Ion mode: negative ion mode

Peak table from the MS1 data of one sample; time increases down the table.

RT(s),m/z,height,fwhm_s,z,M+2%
538,520.057,2.0e1,10,-,-
538,165.902,4.1e0,4,-,-
538,100.931,2.8e1,5,-,-
538,510.041,2.6e1,4,-,-
539,187.982,5.1e0,4,-,-
539,206.972,1.3e1,4,-,-
539,168.838,7.1e0,5,-,-
540,118.928,9.2e0,3,-,-
541,127.876,1.5e1,6,-,-
541,134.895,2.0e1,8,-,-
541,682.004,5.1e0,5,-,-
542,102.950,2.2e1,19,-,-
542,174.883,7.6e0,4,-,-
543,125.876,3.5e1,5,-,-
543,101.939,9.8e0,3,-,-
543,150.912,5.1e0,4,-,-
544,103.920,1.6e1,10,-,-
544,114.935,1.1e1,4,-,-
544,178.974,8.9e0,6,-,-
544,631.022,5.1e0,3,-,-
544,262.860,6.1e0,4,-,-
545,293.181,2.3e1,6,-,-
545,510.027,1.7e1,3,-,-
545,170.834,1.2e1,7,-,-
546,117.926,2.8e1,5,-,-
546,162.843,1.2e1,3,-,-
546,114.941,1.0e1,7,-,-
546,155.863,4.1e0,5,-,-
547,144.922,1.8e1,8,-,-
547,237.115,7.7e0,4,-,-
547,145.931,1.3e1,4,-,-
547,172.877,7.4e0,4,-,-
548,520.064,1.4e1,3,-,-
548,676.988,4.1e0,4,-,-
548,676.044,4.1e0,4,-,-
549,125.873,2.6e1,7,-,-
549,206.973,1.6e1,6,-,-
549,153.873,6.1e0,2,-,-
550,118.994,9.3e0,11,-,-
551,647.021,1.7e1,4,-,-
551,262.860,7.1e0,3,-,-
551,115.923,4.4e1,8,-,-
551,159.870,9.1e0,4,-,-
551,501.132,9.1e0,6,-,-
552,114.935,1.2e1,6,-,-
552,117.930,2.0e1,7,-,-
552,118.930,8.6e0,11,-,-
552,197.811,7.3e0,4,-,-
553,145.934,1.6e1,5,-,-
553,127.870,2.2e1,13,-,-
553,174.876,1.1e1,6,-,-
554,151.879,6.0e0,6,-,-
554,205.841,6.6e0,4,-,-
554,157.862,6.1e0,4,-,-
555,172.878,7.8e0,4,-,-
556,103.923,1.5e1,6,-,-
556,134.989,1.4e1,5,-,-
556,187.978,6.9e0,3,-,-
556,171.882,6.1e0,4,-,-
557,180.863,7.1e0,6,-,-
557,144.922,1.6e1,4,-,-
557,352.864,7.1e0,7,-,-
558,127.873,2.4e1,9,-,-
558,187.847,1.1e1,4,-,-
558,123.902,6.1e0,7,-,-
558,405.268,1.9e1,10,-,-
558,163.858,1.0e1,4,-,-
559,146.937,1.3e1,9,-,-
559,532.094,1.3e1,7,-,-
559,531.100,3.6e1,3,-,-
559,162.986,1.6e1,3,-,-
560,112.984,8.1e0,4,-,-
560,486.098,5.1e0,4,-,-
560,127.943,4.1e0,4,-,-
560,263.865,4.1e0,4,-,-
561,178.864,6.1e0,5,-,-
561,128.930,4.1e0,7,-,-
561,195.816,1.1e1,7,-,-
562,531.090,3.4e1,4,-,-
562,100.932,2.8e1,12,-,-
562,512.024,1.2e1,4,-,-
562,118.989,6.1e0,4,-,-
563,125.872,2.7e1,7,-,-
563,102.950,3.5e1,16,-,-
563,174.868,1.5e1,4,-,-
563,405.264,1.5e1,4,-,-
564,168.838,7.6e0,5,-,-
565,125.876,2.9e1,7,-,-
565,145.929,1.4e1,7,-,-
565,429.801,9.1e0,2,-,-
565,112.988,8.1e0,5,-,-
566,162.841,1.9e1,3,-,-
566,157.863,6.1e0,4,-,-
566,406.274,5.1e0,4,-,-
566,262.863,8.1e0,4,-,-
567,368.976,3.2e1,6,-,-
567,207.839,1.1e1,8,-,-
568,117.930,2.3e1,7,-,-
568,221.150,1.0e1,4,-,-
568,181.905,3.0e0,5,-,-
568,136.891,1.5e1,5,-,-
568,135.897,8.2e0,3,-,-
568,153.868,5.1e0,4,-,-
568,119.909,3.0e0,3,-,-
569,162.840,1.4e1,8,-,-
569,174.879,1.0e1,3,-,-
569,183.014,1.0e1,3,-,-
569,1019.365,4.1e0,5,-,-
569,162.983,1.4e1,5,-,-
569,152.901,5.1e0,6,-,-
570,199.804,9.1e0,3,-,-
570,270.858,4.1e0,4,-,-
570,179.838,6.1e0,4,-,-
571,272.796,6.1e0,5,-,-
571,134.896,1.9e1,6,-,-
571,160.845,1.6e1,5,-,-
571,134.990,1.0e1,6,-,-
571,201.801,3.0e0,4,-,-
572,118.997,7.1e0,3,-,-
572,100.935,3.2e1,3,-,-
572,205.846,1.5e1,3,-,-
572,144.921,1.3e1,7,-,-
572,170.838,9.1e0,4,-,-
572,151.878,6.0e0,6,-,-
573,173.875,1.4e1,4,-,-
573,218.869,9.1e0,4,-,-
573,224.823,2.0e0,5,-,-
573,137.009,3.3e1,24,-,-
574,127.869,2.8e1,5,-,-
574,125.931,1.3e1,4,-,-
574,209.828,4.1e0,4,-,-
575,160.838,1.2e1,7,-,-
576,496.730,2.0e0,4,-,-
576,103.922,1.3e1,5,-,-
577,114.936,1.3e1,10,-,-
577,118.992,8.9e0,13,-,-
577,118.929,7.4e0,2,-,-
577,143.942,2.0e0,3,-,-
577,206.974,1.8e1,6,-,-
577,195.812,1.6e1,4,-,-
577,574.674,3.0e0,4,-,-
578,117.929,2.9e1,18,-,-
578,119.922,5.1e0,4,-,-
578,1005.391,3.0e0,3,-,-
579,176.843,5.1e0,3,-,-
579,778.476,2.0e0,4,-,-
579,125.874,3.4e1,24,-,-
579,163.865,1.1e1,8,-,-
580,178.977,1.0e1,3,-,-
580,127.873,2.1e1,11,-,-
580,594.645,2.0e0,3,-,-
581,103.917,1.8e1,6,-,-
581,205.838,1.0e1,8,-,-
581,122.891,8.1e0,8,-,-
581,195.917,3.0e0,4,-,-
581,134.987,1.2e1,4,-,-
581,136.897,9.1e0,6,-,-
582,134.896,1.8e1,6,-,-
582,101.938,1.0e1,4,-,-
582,112.990,8.1e0,4,-,-
582,195.864,3.0e0,3,-,-
582,219.859,4.5e0,3,-,-
582,229.020,4.1e0,5,-,-
582,195.917,3.0e0,4,-,-
583,262.861,8.7e0,6,-,-
583,325.180,3.0e0,4,-,-
584,204.842,3.0e0,4,-,-
585,165.903,7.1e0,4,-,-
585,126.888,6.1e0,5,-,-
585,183.013,1.4e1,5,-,-
585,125.933,1.1e1,3,-,-
585,107.904,4.1e0,3,-,-
585,118.016,3.0e0,4,-,-
586,114.941,1.3e1,4,-,-
586,187.980,5.6e0,6,-,-
586,129.933,3.0e0,6,-,-
586,368.976,2.6e1,14,-,-
586,178.981,1.1e1,6,-,-
586,168.835,7.1e0,6,-,-
586,187.852,7.1e0,4,-,-
586,169.896,6.1e0,4,-,-
587,112.985,8.4e0,3,-,-
588,127.870,2.8e1,11,-,-
588,162.840,2.0e1,6,-,-
588,114.932,1.2e1,5,-,-
588,137.008,3.7e1,14,-,-
588,117.930,2.2e1,9,-,-
588,172.870,7.1e0,4,-,-
588,123.878,3.6e0,3,-,-
588,495.712,2.0e0,4,-,-
589,125.926,1.4e1,4,-,-
589,162.984,1.2e1,4,-,-
589,190.878,4.6e0,4,-,-
589,174.827,5.1e0,4,-,-
590,485.279,1.4e1,3,-,-
590,135.900,1.0e1,7,-,-
590,188.847,9.1e0,3,-,-
590,105.937,4.3e0,3,-,-
590,605.625,2.0e0,4,-,-
590,206.979,1.6e1,3,-,-
